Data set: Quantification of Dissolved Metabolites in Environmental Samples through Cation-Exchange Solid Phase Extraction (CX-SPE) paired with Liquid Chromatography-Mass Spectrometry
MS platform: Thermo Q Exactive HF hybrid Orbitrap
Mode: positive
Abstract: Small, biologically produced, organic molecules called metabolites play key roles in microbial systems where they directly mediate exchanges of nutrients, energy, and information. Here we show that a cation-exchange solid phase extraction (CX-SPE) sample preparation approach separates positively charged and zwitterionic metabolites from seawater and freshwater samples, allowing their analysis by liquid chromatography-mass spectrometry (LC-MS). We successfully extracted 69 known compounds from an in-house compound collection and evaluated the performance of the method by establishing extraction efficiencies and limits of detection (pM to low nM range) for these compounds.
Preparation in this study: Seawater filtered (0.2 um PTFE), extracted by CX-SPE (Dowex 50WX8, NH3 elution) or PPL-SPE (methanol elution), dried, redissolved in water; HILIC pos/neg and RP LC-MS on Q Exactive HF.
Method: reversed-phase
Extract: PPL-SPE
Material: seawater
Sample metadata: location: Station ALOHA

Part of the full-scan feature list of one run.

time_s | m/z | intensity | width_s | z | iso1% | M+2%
37 | 102.034 | 2.3e8 | 1 | - | - | -
37 | 122.547 | 4.5e7 | 1 | - | - | -
37 | 102.536 | 2.0e7 | 1 | - | - | -
38 | 123.040 | 6.6e8 | 1 | 1 | 4 | 15
38 | 167.013 | 1.1e8 | 2 | 1 | 5 | -
38 | 124.041 | 8.8e7 | 1 | 1 | 4 | 4
38 | 110.009 | 6.3e7 | 2 | 1 | 3 | 12
38 | 125.986 | 5.8e7 | 2 | - | - | -
38 | 139.018 | 5.3e7 | 1 | - | - | -
38 | 141.051 | 4.8e7 | 2 | 1 | 11 | 14
38 | 97.992 | 4.3e7 | 2 | - | - | -
38 | 180.073 | 3.3e7 | 1 | - | - | -
38 | 158.003 | 3.2e7 | 2 | 1 | 3 | -
38 | 143.040 | 3.0e7 | 2 | - | - | -
38 | 152.038 | 2.4e7 | 2 | 1 | 19 | 14
38 | 211.004 | 2.1e7 | 1 | - | - | -
38 | 163.019 | 1.9e7 | 1 | - | - | -
38 | 214.090 | 1.8e7 | 2 | 1 | 12 | 4
38 | 111.039 | 1.6e7 | 1 | - | - | -
38 | 130.008 | 1.3e7 | 2 | - | - | -
38 | 242.000 | 1.2e7 | 2 | 1 | 22 | 25
38 | 208.039 | 1.1e7 | 2 | - | - | -
38 | 262.049 | 1.0e7 | 1 | 1 | 10 | 12
38 | 145.035 | 9.9e6 | 2 | - | - | -
38 | 90.526 | 8.4e6 | 1 | - | - | -
38 | 183.532 | 7.0e6 | 1 | - | - | -
38 | 111.010 | 7.0e6 | 2 | - | - | -
38 | 188.062 | 5.7e6 | 1 | 2 | 23 | -
38 | 223.989 | 5.6e6 | 1 | 1 | 20 | 28
38 | 103.051 | 5.1e6 | 1 | - | - | -
38 | 180.950 | 4.7e6 | 1 | - | - | -
38 | 139.527 | 4.4e6 | 1 | - | - | -
38 | 267.955 | 4.4e6 | 1 | - | - | -
38 | 152.041 | 4.2e6 | 1 | - | - | -
38 | 286.949 | 4.0e6 | 1 | - | - | -
38 | 217.989 | 3.8e6 | 1 | - | - | -
38 | 118.065 | 3.8e6 | 1 | - | - | -
38 | 221.008 | 3.6e6 | 1 | - | - | -
38 | 152.032 | 3.5e6 | 2 | - | - | -
38 | 165.051 | 3.5e6 | 2 | - | - | -
38 | 182.947 | 3.3e6 | 1 | - | - | -
38 | 181.072 | 3.3e6 | 1 | - | - | -
38 | 101.053 | 3.1e6 | 2 | - | - | -
38 | 193.065 | 3.0e6 | 2 | - | - | -
38 | 239.967 | 2.8e6 | 1 | - | - | -
38 | 198.479 | 2.7e6 | 1 | - | - | -
38 | 148.018 | 2.4e6 | 2 | - | - | -
38 | 166.071 | 2.2e6 | 1 | - | - | -
38 | 232.516 | 2.2e6 | 1 | - | - | -
38 | 147.516 | 2.0e6 | 1 | - | - | -
38 | 133.500 | 1.9e6 | 1 | - | - | -
38 | 165.064 | 1.9e6 | 1 | - | - | -
38 | 318.975 | 1.9e6 | 2 | - | - | -
38 | 159.560 | 1.9e6 | 1 | - | - | -
38 | 278.027 | 1.9e6 | 1 | - | - | -
38 | 323.091 | 1.9e6 | 2 | - | - | -
38 | 171.006 | 1.8e6 | 2 | - | - | -
38 | 132.004 | 1.7e6 | 2 | - | - | -
38 | 327.976 | 1.6e6 | 1 | - | - | -
38 | 232.017 | 1.4e6 | 1 | - | - | -
38 | 267.019 | 1.4e6 | 1 | - | - | -
38 | 295.950 | 1.3e6 | 1 | - | - | -
38 | 213.001 | 1.3e6 | 1 | - | - | -
38 | 140.028 | 1.2e6 | 1 | - | - | -
38 | 272.969 | 1.1e6 | 1 | - | - | -
38 | 364.117 | 9.7e5 | 1 | - | - | -
38 | 192.976 | 9.5e5 | 1 | - | - | -
38 | 212.074 | 9.1e5 | 2 | - | - | -
38 | 194.975 | 8.2e5 | 1 | - | - | -
38 | 150.937 | 7.4e5 | 1 | - | - | -
38 | 209.965 | 6.3e5 | 1 | - | - | -
38 | 154.990 | 6.3e5 | 1 | - | - | -
38 | 103.549 | 5.6e5 | 1 | - | - | -
38 | 182.033 | 6.7e7 | 2 | 1 | 6 | 43
38 | 141.006 | 6.5e7 | 2 | 1 | 4 | 41
38 | 128.019 | 4.4e7 | 2 | 1 | 13 | 15
38 | 100.025 | 9.6e6 | 1 | 1 | 11 | -
38 | 169.046 | 8.7e6 | 2 | 1 | 11 | 18
38 | 183.034 | 8.0e6 | 2 | - | - | -
38 | 231.971 | 3.4e6 | 2 | - | - | -
38 | 168.565 | 3.2e6 | 1 | - | - | -
38 | 185.031 | 2.4e6 | 1 | - | - | -
38 | 145.001 | 2.3e6 | 2 | - | - | -
38 | 146.030 | 1.5e6 | 2 | - | - | -
38 | 222.568 | 1.5e6 | 2 | - | - | -
38 | 116.002 | 1.2e6 | 1 | - | - | -
38 | 237.021 | 9.1e5 | 2 | - | - | -
38 | 179.065 | 7.8e5 | 1 | - | - | -
38 | 254.987 | 3.0e7 | 2 | 1 | 21 | 56
38 | 159.017 | 2.0e7 | 2 | 1 | 11 | 42
38 | 244.958 | 1.6e7 | 2 | 1 | 21 | 89
38 | 142.007 | 7.2e6 | 2 | 1 | 17 | 29
38 | 233.959 | 6.8e6 | 1 | - | - | -
38 | 117.991 | 5.1e6 | 2 | - | - | -
38 | 99.980 | 5.0e6 | 2 | - | - | -
38 | 248.952 | 4.1e6 | 1 | - | - | -
38 | 270.964 | 3.4e6 | 1 | - | - | -
38 | 235.957 | 3.1e6 | 1 | - | - | -
38 | 186.028 | 2.8e6 | 2 | - | - | -
38 | 258.981 | 2.8e6 | 2 | - | - | -
